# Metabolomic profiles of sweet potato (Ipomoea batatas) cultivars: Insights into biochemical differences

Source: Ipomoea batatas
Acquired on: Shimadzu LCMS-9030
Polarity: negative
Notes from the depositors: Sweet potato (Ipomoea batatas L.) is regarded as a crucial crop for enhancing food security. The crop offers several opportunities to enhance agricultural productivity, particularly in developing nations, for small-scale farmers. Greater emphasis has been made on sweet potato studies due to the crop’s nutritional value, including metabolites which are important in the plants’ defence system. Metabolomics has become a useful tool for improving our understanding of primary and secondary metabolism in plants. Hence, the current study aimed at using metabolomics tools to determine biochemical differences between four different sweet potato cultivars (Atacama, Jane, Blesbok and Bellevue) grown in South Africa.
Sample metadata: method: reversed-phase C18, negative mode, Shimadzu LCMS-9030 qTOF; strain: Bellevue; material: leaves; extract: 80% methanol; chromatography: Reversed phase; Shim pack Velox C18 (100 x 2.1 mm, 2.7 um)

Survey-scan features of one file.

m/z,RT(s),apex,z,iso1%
834.1664,386,1.1e3,1,84
722.0108,386,1.4e3,-,-
722.6341,386,1.1e3,-,-
447.2745,387,1.1e3,-,-
721.8227,387,1.1e3,-,-
391.2605,387,1.3e3,-,-
722.7015,387,1.2e3,-,-
559.4278,387,9.9e2,-,-
801.2262,387,9.9e2,-,-
559.4580,387,2.0e3,-,-
337.1431,387,1.9e3,1,29
301.1661,387,1.4e3,-,-
721.7248,387,1.3e3,-,-
711.4652,387,1.0e3,-,-
737.2440,387,1.0e3,-,-
675.5280,387,1.2e3,-,-
722.7375,387,1.0e3,-,-
527.4119,387,1.3e3,-,-
560.0201,387,9.6e2,-,-
687.3387,387,9.6e2,-,-
576.2577,388,3.1e3,-,-
722.5097,388,2.7e3,-,-
686.2926,388,9.8e2,-,-
596.2817,388,1.7e3,-,-
722.2484,388,1.6e3,-,-
721.6406,388,1.2e3,-,-
549.4028,388,1.3e3,-,-
722.1714,388,9.6e2,-,-
721.4967,389,2.2e3,-,-
562.0372,389,1.6e3,-,-
685.2895,389,2.1e3,-,-
561.5180,389,1.7e3,-,-
561.2266,389,1.2e3,-,-
721.5272,389,4.1e3,-,-
560.2472,389,3.2e3,3,89
559.5281,389,3.1e3,-,-
560.7812,389,2.9e3,-,-
560.8099,389,2.8e3,-,-
560.6126,389,2.3e3,3,134
560.6688,389,2.2e3,-,-
